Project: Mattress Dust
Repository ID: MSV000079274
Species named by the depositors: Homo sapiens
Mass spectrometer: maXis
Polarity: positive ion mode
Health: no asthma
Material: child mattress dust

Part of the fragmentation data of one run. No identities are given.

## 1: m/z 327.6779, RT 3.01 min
strong (>30%): 188.129 225.111
medium (5-30%): 139.009 141.060 142.018 160.027 170.118 174.081 206.138 214.075 215.080 232.085 244.088 262.094
weak (<5%): 196.064

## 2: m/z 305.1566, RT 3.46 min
strong (>30%): 305.157
medium (5-30%): 194.085 226.071 275.048 303.028

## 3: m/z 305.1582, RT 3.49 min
strong (>30%): 305.157
medium (5-30%): 184.015 193.074 194.084 195.090 226.074 275.050 276.052 299.030 303.026
weak (<5%): 193.020 196.096 209.065 211.087 248.028 277.041 294.025 302.059

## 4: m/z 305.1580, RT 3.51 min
strong (>30%): 305.157
medium (5-30%): 193.078 194.083 195.091 226.073 275.049 294.019 303.027
weak (<5%): 152.037 156.998 211.084 227.079 266.039 276.051 284.012 299.034 302.054 303.060

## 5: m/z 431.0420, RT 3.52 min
strong (>30%): 275.049
medium (5-30%): 194.084 226.074 276.052 277.049 297.026 303.024 312.035 312.995 331.006 332.009 349.017 367.027 385.038
weak (<5%): 319.014

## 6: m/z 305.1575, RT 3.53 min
strong (>30%): 305.157
medium (5-30%): 184.016 193.078 194.084 195.092 211.086 226.072 227.077 267.040 275.047 295.036 303.022
weak (<5%): 266.037 302.051

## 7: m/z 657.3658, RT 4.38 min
strong (>30%): 657.368

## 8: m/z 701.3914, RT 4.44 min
strong (>30%): 701.393

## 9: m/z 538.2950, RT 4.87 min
strong (>30%): 538.296
medium (5-30%): 393.208

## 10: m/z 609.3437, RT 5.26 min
strong (>30%): 609.345

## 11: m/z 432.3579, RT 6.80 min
strong (>30%): 162.055 219.113
medium (5-30%): 121.030 163.059 220.115
weak (<5%): 133.067

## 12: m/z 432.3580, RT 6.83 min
strong (>30%): 162.055 219.113
medium (5-30%): 121.029 163.059 214.253 220.117

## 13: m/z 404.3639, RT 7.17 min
strong (>30%): 134.061 191.119
medium (5-30%): 135.063 192.122

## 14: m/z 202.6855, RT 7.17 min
strong (>30%): 134.061
medium (5-30%): 106.066 120.046 135.064 136.065 191.118
weak (<5%): 151.086

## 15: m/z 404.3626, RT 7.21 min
strong (>30%): 134.061 191.118
medium (5-30%): 192.121
weak (<5%): 135.063

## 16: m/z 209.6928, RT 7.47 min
strong (>30%): 148.076
medium (5-30%): 134.060 149.078 205.133
weak (<5%): 150.078 165.100

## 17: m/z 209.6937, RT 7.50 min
strong (>30%): 148.076
medium (5-30%): 120.082 134.061 149.079 205.133
weak (<5%): 150.080 165.101

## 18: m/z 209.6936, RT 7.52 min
strong (>30%): 148.076
medium (5-30%): 120.083 134.061 149.080 150.079 165.102

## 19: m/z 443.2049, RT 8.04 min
strong (>30%): 443.205
medium (5-30%): 142.939 363.248
weak (<5%): 323.255 364.254 383.154

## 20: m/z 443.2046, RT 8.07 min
strong (>30%): 443.204
medium (5-30%): 142.939 193.060 195.125 363.247 363.312
weak (<5%): 364.251 370.191 383.158 419.174 437.183 441.308

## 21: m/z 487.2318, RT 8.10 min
strong (>30%): 487.231
medium (5-30%): 142.940 383.157 401.165 419.178 420.177 437.190
weak (<5%): 195.065 365.149 367.280 402.163 407.273 438.196 442.194

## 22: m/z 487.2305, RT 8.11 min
strong (>30%): 487.232
medium (5-30%): 142.938 367.282 383.154 401.165 407.274 419.175 437.190
weak (<5%): 365.147 383.275 402.163 420.179

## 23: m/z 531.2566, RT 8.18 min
strong (>30%): 531.256
medium (5-30%): 142.941 411.308 451.300
weak (<5%): 412.320

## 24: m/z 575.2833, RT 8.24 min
strong (>30%): 575.283
medium (5-30%): 455.335
weak (<5%): 142.939 239.087 456.340 457.325 495.328 496.335

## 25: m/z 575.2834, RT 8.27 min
strong (>30%): 575.283
medium (5-30%): 455.329 495.327
weak (<5%): 142.937 149.020 239.082

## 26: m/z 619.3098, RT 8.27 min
strong (>30%): 619.309
medium (5-30%): 499.362
weak (<5%): 500.362 539.353

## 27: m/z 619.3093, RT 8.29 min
strong (>30%): 619.309
medium (5-30%): 499.360
weak (<5%): 500.359 539.357

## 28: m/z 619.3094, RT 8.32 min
strong (>30%): 619.309
medium (5-30%): 499.361
weak (<5%): 500.366 539.353 617.364

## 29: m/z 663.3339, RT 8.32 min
strong (>30%): 663.336
weak (<5%): 543.393 544.387

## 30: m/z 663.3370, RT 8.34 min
strong (>30%): 663.338
medium (5-30%): 543.387
weak (<5%): 265.101 309.126 544.390 561.402 563.400 583.375

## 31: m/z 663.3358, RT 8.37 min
strong (>30%): 663.337
medium (5-30%): 543.387
weak (<5%): 133.089 544.387

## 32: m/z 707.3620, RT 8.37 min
strong (>30%): 707.362
weak (<5%): 587.415 588.413 606.435 607.424

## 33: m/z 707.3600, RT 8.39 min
strong (>30%): 707.361
weak (<5%): 587.408 605.420 606.431 607.440

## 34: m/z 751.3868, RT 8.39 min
strong (>30%): 751.388
weak (<5%): 631.439 650.457 651.449

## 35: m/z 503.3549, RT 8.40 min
strong (>30%): 503.354
medium (5-30%): 297.012 397.105 401.119 501.259

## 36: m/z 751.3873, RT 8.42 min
strong (>30%): 751.387
medium (5-30%): 631.447
weak (<5%): 650.443

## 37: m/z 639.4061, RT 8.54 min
strong (>30%): 639.409
weak (<5%): 561.398

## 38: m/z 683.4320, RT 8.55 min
strong (>30%): 683.430
weak (<5%): 155.065

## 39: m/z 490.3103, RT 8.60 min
strong (>30%): 490.309
medium (5-30%): 144.076 177.113 275.185 345.226 389.253 435.213 487.303 487.354 488.317

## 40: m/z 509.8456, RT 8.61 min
strong (>30%): 507.328 508.331
medium (5-30%): 433.192

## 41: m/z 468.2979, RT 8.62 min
strong (>30%): 468.297
medium (5-30%): 133.086 177.113 377.216 385.178 465.794

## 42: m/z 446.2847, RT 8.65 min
strong (>30%): 446.283
medium (5-30%): 133.083 144.077 177.107 283.259 284.265 333.188 443.775 444.286

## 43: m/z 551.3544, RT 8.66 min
strong (>30%): 551.353
weak (<5%): 291.198

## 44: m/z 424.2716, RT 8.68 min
strong (>30%): 324.326
medium (5-30%): 385.180 424.273

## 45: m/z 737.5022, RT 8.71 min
strong (>30%): 737.500
weak (<5%): 737.784

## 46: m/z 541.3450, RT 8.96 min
strong (>30%): 541.344
medium (5-30%): 177.112 538.832
weak (<5%): 133.086 144.076 166.089 215.134 283.264 284.270 289.160 333.187 375.196 377.216 419.236 538.335 539.349

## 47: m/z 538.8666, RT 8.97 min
strong (>30%): 133.085 144.076 177.115 188.104 215.129 221.137 333.191 377.207 525.284
medium (5-30%): 166.090 175.096 283.262 375.208 413.283

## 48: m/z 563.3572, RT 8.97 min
strong (>30%): 561.398 563.356
medium (5-30%): 133.084 144.078 427.211

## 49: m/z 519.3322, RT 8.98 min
strong (>30%): 519.332
medium (5-30%): 517.369
weak (<5%): 133.087 144.077 162.994 166.088 177.115 180.999 289.163 331.179 333.185 334.188 359.206 377.220 399.269 419.225 516.328 516.824

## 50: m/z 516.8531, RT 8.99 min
strong (>30%): 133.087 144.076 166.092 177.113 188.105 233.071 289.159 333.188 377.212
medium (5-30%): 199.092 221.135 375.209 421.238

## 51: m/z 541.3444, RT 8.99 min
strong (>30%): 215.127 283.263 541.345
medium (5-30%): 177.111 284.265 333.189
weak (<5%): 133.084 216.134 375.200 538.842

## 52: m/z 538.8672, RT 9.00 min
strong (>30%): 177.115 215.126 283.264
medium (5-30%): 144.081 333.193 377.212

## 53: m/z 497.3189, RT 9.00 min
strong (>30%): 497.318
medium (5-30%): 177.113 494.814
weak (<5%): 133.085 144.078 166.087 289.156 333.187 377.216 427.207 481.254 494.316

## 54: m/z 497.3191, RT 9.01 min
strong (>30%): 497.318
medium (5-30%): 133.087
weak (<5%): 144.078 166.093 177.112 188.099 221.139 333.190 375.203 377.214 378.217 385.247 419.225 427.209 457.323 494.309 494.810 495.314

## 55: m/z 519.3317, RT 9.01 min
strong (>30%): 517.371 519.330
weak (<5%): 133.090 160.979 162.991 177.111 289.166 333.191 359.211 377.209 421.235 516.323 516.823

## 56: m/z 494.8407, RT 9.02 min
strong (>30%): 133.087 177.113 333.188
medium (5-30%): 144.075 166.089 221.138 289.160 375.198 377.212 413.290 419.221 421.242 427.208 428.208 429.280 457.314 463.254 472.298

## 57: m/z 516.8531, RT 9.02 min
strong (>30%): 133.086 144.077 177.112 289.163 375.215

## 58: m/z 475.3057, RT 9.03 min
strong (>30%): 473.343 475.306
medium (5-30%): 472.294
weak (<5%): 133.087 144.075 166.089 177.111 221.142 289.158 333.187 377.214 472.795

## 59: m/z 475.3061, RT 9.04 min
strong (>30%): 475.306
medium (5-30%): 144.077 473.343
weak (<5%): 133.088 166.092 177.111 289.162 333.188 334.191 377.214 399.306 421.240 463.246 472.297 472.797 473.289 473.796

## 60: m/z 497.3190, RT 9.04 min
strong (>30%): 497.317
medium (5-30%): 177.112 333.184 427.209
weak (<5%): 144.078 166.087 289.159 417.165 419.227 428.212 494.307 494.814 495.301

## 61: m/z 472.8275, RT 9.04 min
strong (>30%): 133.087 144.077 177.112 289.160 333.188 377.215
medium (5-30%): 166.090 188.103 207.057 217.105 233.068 378.221 399.274 399.310

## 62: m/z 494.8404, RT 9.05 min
strong (>30%): 133.087 177.114 188.103 333.180 427.208 428.214

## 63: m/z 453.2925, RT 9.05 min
strong (>30%): 453.292
medium (5-30%): 133.085
weak (<5%): 144.077 177.112 289.162 333.186 377.212 450.284 450.791

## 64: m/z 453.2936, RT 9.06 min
strong (>30%): 453.292
medium (5-30%): 450.282
weak (<5%): 133.088 144.078 177.115 333.191 334.192 375.190 377.216 399.270 413.283 437.243 451.278

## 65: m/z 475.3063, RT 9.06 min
strong (>30%): 473.343 475.305
medium (5-30%): 133.087 177.112 289.162 333.186
weak (<5%): 144.074 334.194 357.205 377.214 419.216 472.793

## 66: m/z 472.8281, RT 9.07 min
strong (>30%): 133.085 144.077 166.091 177.113 333.190 377.223

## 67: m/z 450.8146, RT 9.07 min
strong (>30%): 133.086 177.115 221.139 277.099 333.186 377.215 437.230
medium (5-30%): 166.089 321.121

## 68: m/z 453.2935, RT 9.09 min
strong (>30%): 453.293
medium (5-30%): 133.085 144.078 177.113 333.189 377.209
weak (<5%): 233.070 375.199 450.782 451.277

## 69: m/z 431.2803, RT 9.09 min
strong (>30%): 311.294
medium (5-30%): 312.297 429.317 431.277
weak (<5%): 313.299

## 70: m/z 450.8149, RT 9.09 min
strong (>30%): 133.084 177.115

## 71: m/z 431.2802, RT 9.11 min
strong (>30%): 311.295
medium (5-30%): 312.297 313.299 429.320 431.279
weak (<5%): 297.283

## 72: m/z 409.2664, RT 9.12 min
strong (>30%): 406.257 406.761 407.259 409.264

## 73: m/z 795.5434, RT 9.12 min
strong (>30%): 795.544

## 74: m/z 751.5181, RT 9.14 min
strong (>30%): 751.518
weak (<5%): 748.573
